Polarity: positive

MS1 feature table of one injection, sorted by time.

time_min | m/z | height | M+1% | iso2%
3.24 | 787.196 | 1.7e1 | - | -
3.25 | 186.962 | 2.7e1 | - | -
3.25 | 159.964 | 1.0e1 | - | -
3.26 | 145.936 | 1.6e1 | - | -
3.28 | 100.511 | 1.4e1 | - | -
3.32 | 115.967 | 1.2e1 | - | -
3.32 | 169.053 | 1.0e1 | - | -
3.32 | 139.027 | 9.1e0 | - | -
3.35 | 265.158 | 1.5e1 | - | -
3.35 | 259.118 | 1.3e1 | - | -
3.37 | 158.008 | 3.0e1 | - | -
3.37 | 145.934 | 1.8e1 | - | -
3.37 | 731.174 | 1.0e1 | - | -
3.38 | 114.093 | 1.2e1 | - | -
3.42 | 110.017 | 1.1e1 | - | -
3.42 | 147.049 | 1.7e1 | - | -
3.43 | 186.962 | 2.7e1 | - | -
3.44 | 115.971 | 1.5e1 | - | -
3.44 | 110.022 | 1.0e1 | - | -
3.45 | 130.970 | 5.1e1 | - | -
3.46 | 693.084 | 2.6e1 | - | -
3.48 | 159.968 | 1.4e1 | - | -
3.48 | 113.967 | 5.2e1 | - | -
3.48 | 112.020 | 1.1e1 | - | -
3.50 | 259.112 | 1.4e1 | - | -
3.50 | 145.935 | 1.2e1 | - | -
3.53 | 156.974 | 1.1e1 | - | -
3.53 | 111.020 | 2.5e1 | - | -
3.54 | 457.118 | 1.8e1 | - | -
3.54 | 130.013 | 1.2e1 | - | -
3.55 | 334.041 | 3.0e1 | - | -
3.56 | 114.976 | 1.6e1 | - | -
3.60 | 607.605 | 4.3e1 | 59 | -
3.60 | 603.142 | 4.3e1 | - | -
3.60 | 609.113 | 2.0e1 | - | -
3.60 | 595.137 | 1.4e1 | - | -
3.61 | 615.159 | 1.4e1 | - | -
3.62 | 629.145 | 1.3e1 | - | -
3.62 | 695.101 | 1.2e1 | - | -
3.63 | 693.092 | 4.7e1 | - | -
3.64 | 130.161 | 1.7e1 | - | -
3.64 | 112.018 | 1.1e1 | - | -
3.66 | 158.009 | 2.1e1 | - | -
3.67 | 467.122 | 4.5e1 | - | -
3.69 | 147.048 | 1.3e1 | - | -
3.70 | 186.961 | 3.4e1 | - | -
3.71 | 141.964 | 3.1e1 | - | -
3.72 | 113.966 | 5.0e1 | - | -
3.73 | 437.201 | 2.7e1 | - | -
3.73 | 743.214 | 2.0e1 | - | -
3.74 | 130.012 | 1.1e1 | - | -
3.77 | 408.187 | 4.1e1 | - | -
3.77 | 112.962 | 1.4e1 | - | -
3.77 | 114.978 | 9.1e0 | - | -
3.78 | 115.968 | 1.7e1 | - | -
3.81 | 603.129 | 3.9e1 | - | -
3.81 | 1214.216 | 3.5e1 | - | -
3.81 | 597.149 | 2.9e1 | - | -
3.81 | 614.143 | 2.9e1 | - | -
3.81 | 159.965 | 1.4e1 | - | -
3.83 | 158.007 | 2.7e1 | - | -
3.84 | 145.933 | 1.2e1 | - | -
3.85 | 614.161 | 2.8e1 | - | -
3.85 | 130.011 | 1.0e1 | - | -
3.86 | 318.040 | 2.0e1 | - | -
3.86 | 610.111 | 1.0e1 | - | -
3.86 | 607.104 | 9.1e0 | - | -
3.86 | 1215.227 | 4.3e1 | - | -
3.86 | 604.139 | 2.2e1 | - | -
3.86 | 683.066 | 9.1e0 | - | -
3.86 | 115.966 | 9.1e0 | - | -
3.87 | 636.081 | 1.6e1 | - | -
3.88 | 599.604 | 2.1e1 | - | -
3.88 | 592.617 | 1.5e1 | - | -
3.88 | 112.020 | 1.1e1 | - | -
3.89 | 620.084 | 1.1e1 | - | -
3.89 | 637.144 | 1.1e1 | - | -
3.91 | 1229.239 | 1.8e1 | - | -
3.92 | 545.036 | 3.9e1 | - | -
3.92 | 442.135 | 1.5e1 | - | -
3.92 | 664.573 | 1.4e1 | - | -
3.93 | 633.147 | 4.7e1 | - | -
3.93 | 667.092 | 3.5e1 | - | -
3.93 | 545.049 | 2.6e1 | - | -
3.93 | 1223.327 | 1.6e1 | - | -
3.94 | 613.580 | 2.4e1 | - | -
3.94 | 333.043 | 2.0e1 | - | -
3.94 | 697.070 | 1.1e1 | - | -
3.96 | 112.018 | 9.6e0 | - | -
3.97 | 143.966 | 9.1e0 | - | -
3.97 | 757.225 | 4.5e1 | - | -
3.98 | 422.166 | 3.5e1 | - | -
3.99 | 139.029 | 1.0e1 | - | -
4.01 | 353.051 | 3.3e1 | - | -
4.01 | 130.012 | 1.6e1 | - | -
4.02 | 112.965 | 1.1e1 | - | -
4.03 | 102.016 | 1.1e1 | - | -
4.03 | 653.325 | 2.4e1 | - | -
4.03 | 610.266 | 1.7e1 | - | -
4.03 | 114.974 | 1.2e1 | - | -
4.03 | 100.510 | 9.1e0 | - | -
4.04 | 115.967 | 1.2e1 | - | -
4.05 | 664.074 | 2.7e1 | - | -
4.05 | 130.014 | 1.0e1 | - | -
4.06 | 618.069 | 3.5e1 | - | -
4.07 | 433.118 | 2.2e1 | - | -
4.07 | 451.131 | 2.1e1 | - | -
4.08 | 111.020 | 3.0e1 | - | -
4.08 | 1068.104 | 3.6e1 | - | -
4.09 | 130.010 | 1.2e1 | - | -
4.09 | 112.966 | 1.0e1 | - | -
4.09 | 110.019 | 9.1e0 | - | -
4.11 | 186.959 | 2.2e1 | - | -
4.11 | 111.983 | 1.3e1 | - | -
4.12 | 431.100 | 3.7e1 | - | -
4.13 | 128.954 | 4.0e1 | - | -
4.15 | 592.119 | 4.6e1 | 60 | -
4.15 | 591.609 | 3.3e1 | - | -
4.16 | 665.084 | 3.6e1 | - | -
4.16 | 569.183 | 2.1e1 | - | -
4.16 | 1746.372 | 1.5e1 | - | -
4.17 | 593.134 | 2.7e1 | - | -
4.18 | 664.073 | 4.0e1 | - | -
4.19 | 159.970 | 1.2e1 | - | -
4.19 | 337.058 | 2.0e1 | - | -
4.19 | 130.011 | 1.3e1 | - | -
4.20 | 159.105 | 2.4e1 | - | -
4.20 | 111.985 | 1.9e1 | - | -
4.21 | 113.966 | 5.0e1 | - | -
4.22 | 177.061 | 9.9e0 | - | -
4.23 | 757.226 | 3.1e1 | - | -
4.23 | 110.021 | 9.1e0 | - | -
4.24 | 141.965 | 4.4e1 | - | -
4.24 | 111.021 | 3.1e1 | - | -
4.27 | 186.963 | 3.7e1 | - | -
4.27 | 339.078 | 3.1e1 | - | -
4.27 | 449.121 | 3.0e1 | - | -
4.28 | 946.161 | 1.5e1 | - | -
4.29 | 599.192 | 4.5e1 | - | -
4.29 | 646.095 | 1.6e1 | - | -
4.30 | 627.158 | 1.0e1 | - | -
4.30 | 918.382 | 1.4e1 | - | -
4.30 | 325.550 | 1.0e1 | - | -
4.31 | 102.015 | 1.1e1 | - | -
4.31 | 112.964 | 1.1e1 | - | -
4.32 | 666.204 | 1.3e1 | - | -
4.33 | 145.934 | 1.5e1 | - | -
4.34 | 128.955 | 4.8e1 | - | -
4.35 | 112.017 | 1.5e1 | - | -
4.35 | 579.169 | 1.6e1 | - | -
4.38 | 186.961 | 2.9e1 | - | -
4.38 | 597.189 | 2.6e1 | - | -
4.39 | 406.062 | 2.9e1 | - | -
4.39 | 197.091 | 2.9e1 | - | -
4.39 | 105.036 | 2.2e1 | - | -
4.39 | 114.971 | 1.1e1 | - | -
4.40 | 202.095 | 2.7e1 | - | -
4.40 | 812.132 | 2.3e1 | - | -
4.41 | 320.083 | 3.3e1 | - | -
4.41 | 771.216 | 2.9e1 | - | -
4.41 | 840.136 | 2.5e1 | - | -
4.42 | 624.168 | 3.2e1 | - | -
4.42 | 559.066 | 2.8e1 | - | -
4.42 | 628.729 | 2.5e1 | - | -
4.42 | 820.211 | 2.4e1 | - | -
4.42 | 649.149 | 2.2e1 | - | -
4.42 | 1464.293 | 2.0e1 | - | -
4.42 | 1874.540 | 1.6e1 | - | -
4.42 | 177.062 | 1.1e1 | - | -
4.42 | 842.137 | 1.1e1 | - | -
4.43 | 681.137 | 5.1e1 | - | -
4.43 | 680.109 | 3.7e1 | - | -
4.43 | 651.633 | 1.6e1 | - | -
4.43 | 102.020 | 1.1e1 | - | -
4.45 | 579.179 | 3.5e1 | - | -
4.46 | 468.237 | 2.0e1 | - | -
4.46 | 112.961 | 1.1e1 | - | -
4.46 | 209.080 | 1.1e1 | - | -
4.47 | 128.957 | 4.6e1 | - | -
4.47 | 111.988 | 1.2e1 | - | -
4.48 | 154.992 | 1.0e1 | - | -
4.49 | 737.081 | 2.5e1 | - | -
4.51 | 565.159 | 1.7e1 | - | -
4.51 | 736.760 | 1.5e1 | - | -
4.51 | 159.970 | 1.3e1 | - | -
4.52 | 130.012 | 1.2e1 | - | -
4.52 | 777.106 | 1.5e1 | - | -
4.53 | 596.170 | 3.8e1 | - | -
4.54 | 279.174 | 3.5e1 | - | -
4.54 | 169.979 | 1.5e1 | - | -
4.54 | 580.176 | 1.4e1 | - | -
4.55 | 593.144 | 2.2e1 | - | -
4.56 | 139.029 | 1.1e1 | - | -
4.57 | 609.184 | 2.8e1 | - | -
4.58 | 111.021 | 4.2e1 | - | -
4.58 | 758.196 | 2.6e1 | - | -
4.59 | 115.969 | 1.2e1 | - | -
4.60 | 158.006 | 3.0e1 | - | -
4.62 | 581.154 | 2.5e1 | - | -
4.62 | 172.001 | 1.0e1 | - | -
